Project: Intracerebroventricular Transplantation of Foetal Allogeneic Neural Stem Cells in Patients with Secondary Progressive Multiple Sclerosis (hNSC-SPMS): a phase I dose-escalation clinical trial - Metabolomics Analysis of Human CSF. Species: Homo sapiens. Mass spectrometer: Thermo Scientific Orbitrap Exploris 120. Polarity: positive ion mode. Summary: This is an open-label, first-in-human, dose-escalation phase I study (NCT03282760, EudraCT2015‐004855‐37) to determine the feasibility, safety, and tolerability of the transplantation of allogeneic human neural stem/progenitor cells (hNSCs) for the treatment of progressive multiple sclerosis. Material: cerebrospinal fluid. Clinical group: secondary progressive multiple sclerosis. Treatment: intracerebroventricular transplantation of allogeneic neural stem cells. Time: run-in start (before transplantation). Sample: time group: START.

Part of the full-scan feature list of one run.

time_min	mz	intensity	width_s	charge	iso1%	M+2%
2.21	799.160	9.9e4	4	-	-	-
2.21	373.295	8.2e4	2	-	-	-
2.21	209.946	6.0e4	5	-	-	-
2.21	77.999	5.1e4	7	-	-	-
2.21	383.259	4.7e4	2	-	-	-
2.21	221.099	4.6e4	1	-	-	-
2.22	114.074	5.4e5	1	-	-	-
2.22	216.923	3.8e5	13	-	-	-
2.22	201.185	7.9e4	2	-	-	-
2.22	857.186	7.2e4	4	1	76	-
2.22	189.092	6.3e4	1	-	-	-
2.22	805.265	4.7e4	3	-	-	-
2.22	422.882	4.6e4	5	-	-	-
2.22	508.857	4.6e4	5	-	-	-
2.22	188.092	6.4e5	1	-	-	-
2.22	304.894	2.3e5	5	-	-	-
2.22	167.055	1.9e5	1	-	-	-
2.22	704.193	1.3e5	4	-	-	-
2.22	190.071	1.1e5	2	-	-	-
2.22	798.163	1.0e5	4	-	-	-
2.22	706.191	7.2e4	4	-	-	-
2.22	294.866	4.2e4	4	-	-	-
2.23	250.119	2.4e5	1	-	-	-
2.23	179.107	1.8e5	1	-	-	-
2.23	305.172	1.6e5	1	-	-	-
2.23	137.133	1.5e5	1	-	-	-
2.23	196.170	5.3e4	1	-	-	-
2.23	371.277	4.5e4	4	-	-	-
2.23	709.148	1.6e5	5	-	-	-
2.23	710.149	1.2e5	4	1	59	34
2.23	785.147	1.2e5	5	1	74	51
2.23	333.065	8.5e4	1	-	-	-
2.23	931.204	7.2e4	4	1	78	-
2.23	415.303	4.2e4	5	-	-	-
2.24	411.272	9.3e4	3	1	30	-
2.24	90.008	7.1e4	2	-	-	-
2.24	804.265	4.8e4	3	-	-	-
2.24	360.215	4.4e4	1	-	-	-
2.24	559.132	4.0e5	5	-	-	-
2.24	369.261	3.4e5	1	1	20	-
2.24	212.201	3.2e5	1	-	-	-
2.24	451.209	2.7e5	1	1	28	-
2.24	423.199	1.8e5	2	-	-	-
2.24	435.178	1.6e5	1	-	-	-
2.24	329.269	1.3e5	2	-	-	-
2.24	610.184	7.0e4	5	-	-	-
2.24	503.087	6.9e4	3	1	37	-
2.24	429.227	4.8e4	1	-	-	-
2.24	278.209	4.1e4	1	-	-	-
2.24	562.129	4.0e4	8	-	-	-
2.25	353.230	2.0e5	2	1	22	-
2.25	99.014	8.2e4	2	-	-	-
2.25	407.183	5.4e5	1	1	23	-
2.25	281.138	1.6e5	1	-	-	-
2.25	505.087	1.2e5	4	1	41	25
2.25	112.087	7.3e4	4	-	-	-
2.25	243.084	7.0e4	2	-	-	-
2.26	113.071	6.4e5	1	-	-	-
2.26	124.087	4.9e5	1	1	5	-
2.26	257.115	3.4e5	1	-	-	-
2.26	99.055	3.0e5	2	-	-	-
2.26	83.060	2.9e5	2	-	-	-
2.26	235.133	1.9e5	1	-	-	-
2.26	194.118	1.1e5	1	-	-	-
2.26	525.162	4.3e4	2	-	-	-
2.26	141.959	7.0e5	2	-	-	-
2.26	224.063	6.8e5	1	-	-	-
2.26	299.062	5.8e5	1	-	-	-
2.26	135.003	3.6e5	1	-	-	-
2.26	281.051	2.6e5	1	-	-	-
2.26	159.969	2.0e5	2	-	-	-
2.26	322.078	2.0e5	1	-	-	-
2.26	390.994	1.7e5	1	1	18	-
2.26	180.990	1.6e5	1	-	-	-
2.26	315.093	1.5e5	1	-	-	-
2.26	369.012	1.5e5	1	-	-	-
2.26	140.068	1.3e5	6	-	-	-
2.26	264.090	1.2e5	1	-	-	-
2.26	338.109	1.1e5	1	-	-	-
2.26	186.981	9.3e4	7	-	-	-
2.26	288.253	8.8e4	1	-	-	-
2.26	410.016	8.7e4	1	-	-	-
2.26	782.568	8.3e4	3	1	38	-
2.26	458.982	7.5e4	1	-	-	-
2.26	417.282	7.2e4	2	-	-	-
2.26	181.988	7.2e4	1	-	-	-
2.26	207.032	6.4e4	1	-	-	-
2.26	410.039	6.1e4	1	-	-	-
2.26	835.667	5.9e4	4	1	43	-
2.26	138.995	5.5e4	2	-	-	-
2.26	811.602	4.8e4	4	-	-	-
2.26	139.963	4.6e4	2	-	-	-
2.26	493.043	4.3e4	1	-	-	-
2.26	136.048	4.0e4	6	-	-	-
2.26	807.635	3.9e4	6	-	-	-
2.27	338.074	2.6e5	2	-	-	-
2.27	339.072	1.9e5	1	-	-	-
2.27	332.120	1.4e5	1	-	-	-
2.27	327.253	1.2e5	3	1	24	-
2.27	329.230	1.2e5	2	-	-	-
2.27	373.256	7.7e4	1	-	-	-
2.27	183.986	5.9e4	1	-	-	-
2.27	345.264	4.4e4	2	-	-	-
2.27	367.246	7.5e5	3	1	20	-
2.27	236.110	5.6e5	1	-	-	-
2.27	179.154	1.8e5	1	-	-	-
2.27	307.188	1.2e5	2	-	-	-
2.28	433.047	1.1e5	1	-	-	-
2.28	99.014	9.1e4	1	-	-	-
2.28	451.209	8.8e4	1	-	-	-
2.28	415.037	7.2e4	4	1	34	-
2.28	180.081	5.2e4	1	-	-	-
2.28	299.258	1.9e5	1	-	-	-
2.28	277.177	1.3e5	1	-	-	-
2.28	281.247	1.2e5	1	-	-	-
2.29	361.233	4.0e5	1	-	-	-
2.29	284.549	2.7e5	1	-	-	-
2.29	435.055	2.1e5	1	-	-	-
2.29	481.061	2.1e5	1	-	-	-
2.29	429.220	2.0e5	1	-	-	-
2.29	585.072	1.6e5	1	-	-	-
2.29	512.998	1.0e5	1	-	-	-
2.29	641.068	7.8e4	1	-	-	-
2.29	80.948	7.7e4	1	-	-	-
2.29	554.025	5.7e4	1	-	-	-
2.29	242.925	5.7e4	2	-	-	-
2.29	636.112	4.5e4	1	-	-	-
2.29	264.035	6.6e5	1	2	26	-
2.29	391.091	4.7e5	1	1	24	19
2.29	567.061	2.4e5	1	-	-	-
2.29	195.102	2.0e5	1	-	-	-
2.29	845.113	9.9e4	2	1	62	50
2.29	745.154	8.3e4	1	-	-	-
2.29	840.158	6.9e4	3	-	-	-
2.29	495.022	5.5e4	2	-	-	-
2.29	534.980	4.5e4	1	-	-	-
2.29	558.135	6.2e5	1	-	-	-
2.29	209.154	5.1e5	1	-	-	-
2.29	523.098	2.6e5	1	1	42	26
2.29	560.132	2.3e5	2	-	-	-
2.29	199.169	1.0e5	1	-	-	-
2.29	68.993	4.6e4	13	-	-	-
2.30	299.062	2.5e5	1	-	-	-
2.30	130.533	2.0e5	5	-	-	-
2.30	182.009	1.8e5	1	-	-	-
2.30	225.043	1.6e5	1	-	-	-
2.30	131.534	1.5e5	9	-	-	-
2.30	110.521	1.3e5	5	-	-	-
2.30	281.051	9.9e4	1	-	-	-
2.30	163.098	9.5e4	2	-	-	-
2.30	322.078	9.3e4	1	-	-	-
2.30	841.157	6.4e4	5	1	72	47
2.30	179.093	6.3e4	2	-	-	-
2.30	365.193	6.3e4	1	-	-	-
2.30	510.168	5.8e4	1	-	-	-
2.30	451.092	5.8e4	1	-	-	-
2.30	176.106	4.1e4	3	-	-	-
2.30	509.074	3.9e5	1	1	32	20
2.30	355.070	2.6e5	2	1	17	18
2.30	779.231	1.9e5	4	1	45	-
2.30	304.894	1.9e5	5	-	-	-
2.30	205.017	1.7e5	5	-	-	-
2.30	491.085	1.7e5	1	1	18	-
2.30	503.066	1.5e5	1	1	31	-
2.30	260.018	1.2e5	1	-	-	-
2.30	248.059	1.1e5	1	-	-	-
2.30	90.008	1.1e5	2	-	-	-
2.30	99.014	1.1e5	2	-	-	-
2.30	159.969	1.0e5	2	-	-	-
2.30	373.081	7.0e4	3	-	-	-
2.30	852.230	6.8e4	2	1	67	63
2.30	280.532	6.5e4	1	-	-	-
2.30	300.061	5.4e4	1	-	-	-
2.30	817.279	4.7e4	5	1	76	-
2.30	519.029	4.6e4	1	-	-	-
2.31	315.093	3.9e5	1	-	-	-
2.31	691.044	1.3e5	1	-	-	-
2.31	174.128	1.1e5	8	-	-	-
2.31	693.042	6.4e4	1	-	-	-
2.31	163.991	4.9e4	7	-	-	-
2.31	291.196	7.2e5	1	1	17	-
2.31	83.061	5.2e5	2	-	-	-
2.31	276.159	5.0e5	1	-	-	-
2.31	124.087	4.9e5	2	-	-	-
2.31	99.055	4.5e5	1	-	-	-
2.31	128.118	3.0e5	2	-	-	-
2.31	473.040	2.6e5	2	1	33	23
2.31	347.183	2.4e5	1	-	-	-
2.31	87.092	2.4e5	1	-	-	-
2.31	126.103	2.1e5	2	-	-	-
2.31	325.201	1.8e5	1	-	-	-
2.31	101.071	1.4e5	2	-	-	-
2.31	111.092	1.4e5	2	-	-	-
2.31	857.186	1.3e5	3	1	68	64
2.31	112.087	1.2e5	2	-	-	-
2.31	153.113	1.1e5	3	-	-	-
2.31	97.076	1.1e5	2	-	-	-
2.31	372.882	7.9e4	5	-	-	-
2.31	98.071	5.8e4	2	-	-	-
2.31	468.085	5.2e4	1	-	-	-
2.31	113.107	5.2e4	2	-	-	-
2.31	152.995	4.3e4	6	-	-	-
2.31	101.035	4.0e4	4	-	-	-
2.32	777.233	4.5e5	5	-	-	-
2.32	778.231	3.7e5	4	-	-	-
2.32	145.986	1.7e5	6	-	-	-
2.32	451.058	1.4e5	1	1	33	-
2.32	320.256	5.6e4	2	-	-	-
2.32	89.008	4.1e4	5	-	-	-
2.32	427.089	1.2e5	1	-	-	-
2.32	797.162	8.0e4	3	-	-	-
2.32	480.157	7.1e4	1	-	-	-
2.32	798.163	7.0e4	2	1	72	-
2.33	485.113	4.6e5	1	1	36	-
2.33	357.049	3.5e5	1	-	-	-
2.33	327.214	1.6e5	9	1	18	-
2.33	358.048	7.8e4	1	-	-	-
2.33	359.046	6.4e4	1	-	-	-
2.33	359.029	5.0e4	4	-	-	-
2.33	332.331	1.3e5	5	1	28	-
2.33	440.869	7.6e4	5	-	-	-
2.33	90.008	7.3e4	1	-	-	-
2.34	429.089	6.2e5	1	1	31	20
2.34	407.183	4.0e5	1	1	23	-
2.34	251.128	1.2e5	1	-	-	-
2.34	225.043	7.5e4	1	-	-	-
2.34	555.080	5.2e4	2	1	49	-
2.34	69.045	4.5e4	5	-	-	-
2.34	449.164	3.8e5	1	-	-	-
2.34	80.050	2.5e5	6	-	-	-
2.34	121.966	1.1e5	6	-	-	-
2.34	709.091	8.6e4	4	-	-	-
2.34	159.969	6.0e4	3	-	-	-
2.34	972.165	5.9e4	3	1	91	-
2.34	649.125	5.5e4	2	1	49	53
2.34	361.558	5.4e4	3	2	61	-
2.34	711.089	5.0e4	4	1	40	-
2.34	383.071	4.5e4	2	-	-	-
2.34	309.206	1.8e5	1	-	-	-
2.34	171.095	1.5e5	1	-	-	-
2.34	99.014	7.9e4	1	-	-	-
2.34	382.071	6.2e4	2	2	45	-
2.34	319.224	5.9e4	8	-	-	-
2.34	671.127	5.9e4	3	1	54	44
2.35	442.259	4.0e5	1	1	25	-
2.35	397.201	3.5e5	1	-	-	-
2.35	649.146	2.1e5	3	1	55	41
2.35	440.243	1.5e5	1	-	-	-
2.35	608.877	1.2e5	8	-	-	-
2.35	717.133	1.1e5	2	1	52	32
2.35	263.128	8.7e4	1	-	-	-
2.35	197.154	6.6e4	2	-	-	-
2.35	90.008	6.4e4	2	-	-	-
2.35	716.194	5.9e4	3	1	57	55
2.35	435.157	5.8e4	1	-	-	-
2.35	653.124	5.2e4	4	1	61	-
2.35	644.190	5.1e5	2	1	47	31
2.35	595.137	2.0e5	2	1	51	31
2.35	912.198	1.6e5	4	1	79	60
2.35	917.153	7.0e4	9	-	-	-
2.35	710.092	5.0e4	4	-	-	-
2.35	431.298	4.7e4	1	-	-	-
2.36	209.154	3.6e5	1	-	-	-
2.36	387.272	1.9e5	1	-	-	-
2.36	579.106	8.5e4	2	1	52	-
2.36	393.261	7.6e4	5	1	28	-
2.36	859.129	4.4e4	4	1	60	49
2.36	343.246	3.0e5	1	-	-	-
2.36	243.136	1.7e5	1	-	-	-
2.36	338.290	4.7e4	1	-	-	-
2.36	597.117	4.2e4	1	-	-	-
2.36	698.113	4.0e4	3	-	-	-
2.37	267.172	6.5e5	1	1	12	-
2.37	249.185	2.9e5	1	1	15	-
2.37	330.181	1.4e5	1	-	-	-
2.37	610.185	1.4e5	5	1	55	44
2.37	211.109	1.1e5	1	-	-	-
2.37	939.596	8.1e4	3	1	56	-
2.37	147.984	6.7e4	8	-	-	-
2.37	431.316	6.6e4	1	-	-	-
2.37	312.230	5.3e4	1	-	-	-
2.37	98.984	4.6e4	1	-	-	-
2.37	521.285	4.2e4	1	-	-	-
2.37	299.219	4.0e5	1	-	-	-
2.37	556.860	5.3e4	14	-	-	-
2.38	235.169	3.6e5	1	-	-	-
2.38	113.071	3.5e5	2	-	-	-
2.38	241.177	3.1e5	1	-	-	-
2.38	124.087	2.1e5	2	-	-	-
2.38	83.060	1.4e5	2	-	-	-
2.38	488.873	8.5e4	8	-	-	-
2.38	577.106	6.8e4	1	1	43	-
2.38	343.224	4.0e4	1	-	-	-
2.38	487.092	3.6e5	1	1	32	21
2.38	355.284	2.4e5	1	-	-	-
2.38	381.261	9.7e4	1	-	-	-
2.38	335.219	6.3e4	4	-	-	-
2.38	762.181	5.3e4	2	1	57	47
2.38	653.210	4.4e4	2	1	46	28
2.38	835.124	4.2e4	2	1	73	58
2.38	204.138	2.2e5	1	-	-	-
2.38	206.101	9.7e4	1	-	-	-
2.38	918.154	6.3e4	8	1	84	-
2.38	647.392	5.6e4	2	1	42	-
2.38	745.154	5.3e4	3	1	57	-
2.38	277.180	4.4e4	2	-	-	-
2.38	257.211	4.1e4	1	-	-	-
2.39	637.109	4.3e5	2	1	53	33
2.39	357.300	3.0e5	1	1	24	-
2.39	632.154	7.5e4	1	-	-	-
2.39	339.289	6.6e4	2	-	-	-
2.39	375.311	6.3e4	1	-	-	-
2.39	465.280	2.5e5	2	1	22	-
2.39	427.068	2.2e5	1	-	-	-
2.40	294.939	5.6e5	9	1	4	-
2.40	365.136	5.0e5	1	1	24	-
2.40	135.003	4.9e5	1	-	-	-
2.40	417.345	4.8e5	1	1	30	-
2.40	443.031	4.1e5	1	1	30	17
2.40	415.087	3.8e5	1	-	-	-
2.40	433.076	2.9e5	1	1	22	19
2.40	270.978	2.8e5	1	-	-	-
2.40	741.196	2.3e5	1	1	65	49
2.40	469.052	1.7e5	1	-	-	-
2.40	465.013	1.5e5	2	1	32	23
2.40	547.070	1.5e5	1	1	31	18
2.40	396.070	1.1e5	1	-	-	-
2.40	80.948	8.9e4	1	-	-	-
2.40	431.134	6.8e4	1	-	-	-
2.40	471.050	6.5e4	1	-	-	-
2.40	406.953	6.5e4	2	-	-	-
2.40	474.940	5.8e4	7	-	-	-
2.40	159.969	5.1e4	2	-	-	-
2.40	906.826	4.9e4	4	-	-	-
2.40	132.987	4.8e4	1	-	-	-
2.40	136.048	4.4e4	2	-	-	-
2.40	429.065	4.0e4	2	-	-	-
2.40	298.082	7.0e5	1	1	10	13
2.40	355.070	5.7e5	1	1	20	15
2.40	406.139	4.8e5	2	1	25	11
2.40	149.045	4.6e5	2	-	-	-
2.40	190.071	3.3e5	2	1	9	10
2.40	566.889	2.7e5	6	1	11	-
2.40	281.051	2.2e5	1	-	-	-
2.40	634.876	2.0e5	4	1	13	-
2.40	225.060	1.8e5	1	-	-	-
2.40	702.864	1.7e5	5	-	-	-
2.40	163.098	1.6e5	2	-	-	-
2.40	472.902	1.3e5	8	-	-	-
2.40	179.093	1.2e5	1	-	-	-
2.40	313.235	9.0e4	2	-	-	-
2.40	393.105	8.4e4	1	-	-	-
2.40	168.055	8.3e4	2	-	-	-
2.40	683.044	8.2e4	1	1	32	-
2.40	375.095	7.5e4	1	-	-	-
2.40	692.836	6.5e4	2	-	-	-
2.40	431.917	6.3e4	8	-	-	-
2.40	73.046	5.9e4	1	-	-	-
2.40	150.044	5.6e4	1	-	-	-
2.40	600.988	5.5e4	1	-	-	-
2.40	434.169	5.5e4	1	-	-	-
2.40	338.109	5.4e4	1	-	-	-
2.40	676.864	5.3e4	4	-	-	-
2.40	242.533	5.3e4	2	-	-	-
2.40	161.082	4.6e4	1	-	-	-
2.40	125.071	4.0e4	2	-	-	-
2.41	113.071	6.1e5	1	-	-	-
2.41	124.087	4.8e5	1	-	-	-
2.41	463.264	4.6e5	1	1	21	-
2.41	83.060	4.4e5	1	-	-	-
2.41	99.055	4.3e5	1	-	-	-
2.41	87.092	2.3e5	1	-	-	-
2.41	128.118	2.0e5	2	-	-	-
2.41	140.082	1.9e5	2	-	-	-
2.41	126.103	1.6e5	2	-	-	-
2.41	209.154	1.2e5	1	-	-	-
2.41	111.092	1.1e5	1	-	-	-
2.41	599.240	1.0e5	1	-	-	-
2.41	97.076	9.4e4	2	-	-	-
2.41	445.256	9.2e4	1	-	-	-
2.41	112.087	9.0e4	2	-	-	-
2.41	101.071	8.7e4	3	-	-	-
2.41	122.071	8.5e4	2	-	-	-
2.41	838.839	7.9e4	6	-	-	-
2.41	95.061	7.5e4	2	-	-	-
2.41	667.227	7.0e4	1	-	-	-
2.41	735.214	6.3e4	1	-	-	-
2.41	322.272	6.0e4	3	1	35	-
2.41	98.071	5.2e4	2	-	-	-
2.41	744.852	4.8e4	5	-	-	-
2.41	107.061	4.6e4	2	-	-	-
2.41	153.114	4.2e4	4	-	-	-
2.41	108.068	4.0e4	1	-	-	-
2.41	390.322	4.8e5	1	1	19	-
2.41	373.295	4.7e5	1	1	26	-
2.41	407.102	4.0e5	1	1	29	-
2.41	383.204	3.1e5	1	1	20	-
2.41	361.222	9.4e4	1	-	-	-
2.41	100.076	4.2e4	3	-	-	-
2.42	555.079	4.3e5	1	1	35	20
